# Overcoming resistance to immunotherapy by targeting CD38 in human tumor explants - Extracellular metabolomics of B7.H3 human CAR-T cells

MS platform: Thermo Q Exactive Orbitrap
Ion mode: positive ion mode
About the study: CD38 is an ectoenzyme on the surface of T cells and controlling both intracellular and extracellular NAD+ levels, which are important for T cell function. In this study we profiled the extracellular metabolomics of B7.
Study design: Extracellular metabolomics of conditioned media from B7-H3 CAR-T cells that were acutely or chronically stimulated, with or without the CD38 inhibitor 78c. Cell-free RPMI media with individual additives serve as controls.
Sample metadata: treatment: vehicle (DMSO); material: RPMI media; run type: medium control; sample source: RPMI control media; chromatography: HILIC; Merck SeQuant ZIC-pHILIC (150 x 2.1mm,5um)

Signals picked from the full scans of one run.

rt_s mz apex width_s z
516 218.066 5.4e5 8 -
516 494.080 4.6e5 5 -
516 258.045 4.1e5 9 -
516 371.135 3.6e5 5 -
517 301.075 2.1e6 9 -
517 490.121 1.6e6 8 -
517 246.061 8.4e5 9 -
517 489.125 6.4e5 7 -
517 406.080 4.0e5 6 -
518 191.067 7.8e5 20 -
518 227.055 5.4e5 9 -
520 156.029 1.1e6 18 -
520 368.136 7.8e5 13 -
520 333.099 6.3e5 13 -
520 248.113 6.2e5 10 -
520 574.197 5.6e5 8 -
520 273.108 5.4e5 18 -
520 147.040 4.4e5 9 -
520 255.067 3.7e5 8 -
521 191.103 9.6e5 15 -
521 299.135 7.3e5 13 -
521 263.087 6.9e5 15 -
521 315.089 6.0e5 10 -
523 142.087 6.7e5 24 -
523 142.123 4.7e5 21 -
523 280.043 3.9e5 10 -
524 166.087 3.2e6 32 -
524 150.059 2.4e6 26 1
524 351.159 1.8e6 14 -
524 184.133 1.0e6 14 -
525 120.081 2.2e6 28 -
525 186.149 2.0e6 10 -
525 170.118 8.1e5 17 -
525 192.102 8.0e5 11 -
525 124.040 5.4e5 24 -
525 264.123 4.1e5 10 -
525 319.133 3.6e5 7 -
525 236.077 3.5e5 13 -
526 139.098 1.1e6 7 -
526 198.113 7.4e5 18 -
528 219.134 2.2e6 11 -
528 234.149 1.0e6 14 -
528 237.108 6.9e5 15 -
528 216.098 5.8e5 21 -
529 318.130 2.9e6 10 -
529 448.051 2.9e6 21 -
529 137.046 1.9e6 22 -
529 178.087 1.8e6 33 -
529 283.050 1.6e6 18 -
529 450.048 1.4e6 18 -
529 287.044 1.4e6 18 -
529 93.045 1.3e6 5 -
529 187.070 1.3e6 16 -
529 256.093 1.1e6 10 -
529 304.046 8.3e5 15 -
529 488.179 6.9e5 19 -
529 553.060 6.7e5 6 -
529 174.113 5.8e5 8 -
529 152.035 4.9e5 10 -
529 113.035 4.4e5 9 -
529 208.097 4.0e5 8 -
529 218.121 3.7e5 8 -
530 336.053 3.1e6 19 -
530 282.064 2.7e6 9 -
530 310.113 2.6e6 13 -
530 342.045 2.0e6 19 -
530 156.067 2.0e6 14 -
530 291.160 1.9e6 16 -
530 332.095 1.8e6 10 -
530 495.063 1.6e6 16 -
530 156.066 1.5e6 7 -
530 389.056 1.3e6 16 -
530 395.048 1.2e6 18 -
530 605.064 1.1e6 15 -
530 194.082 9.7e5 21 -
530 160.043 8.1e5 14 -
530 157.061 6.0e5 6 -
530 505.049 5.9e5 15 -
530 447.052 4.4e5 9 -
531 177.044 2.2e6 18 -
531 391.054 2.1e6 19 -
531 503.052 2.0e6 18 -
531 179.041 2.0e6 19 -
531 292.103 1.6e6 14 -
531 721.055 1.5e6 15 -
531 78.067 1.2e6 10 -
531 188.128 8.9e5 10 -
531 214.144 7.7e5 13 -
531 550.063 6.9e5 6 -
531 79.007 6.6e5 18 -
531 79.229 6.1e5 17 -
531 79.228 6.1e5 14 -
531 79.006 6.0e5 9 -
531 79.451 5.8e5 18 -
531 243.184 5.8e5 6 -
531 392.288 5.1e5 7 -
531 79.450 4.1e5 15 -
532 442.060 2.6e6 11 -
532 393.051 1.9e6 19 -
532 285.047 1.8e6 21 -
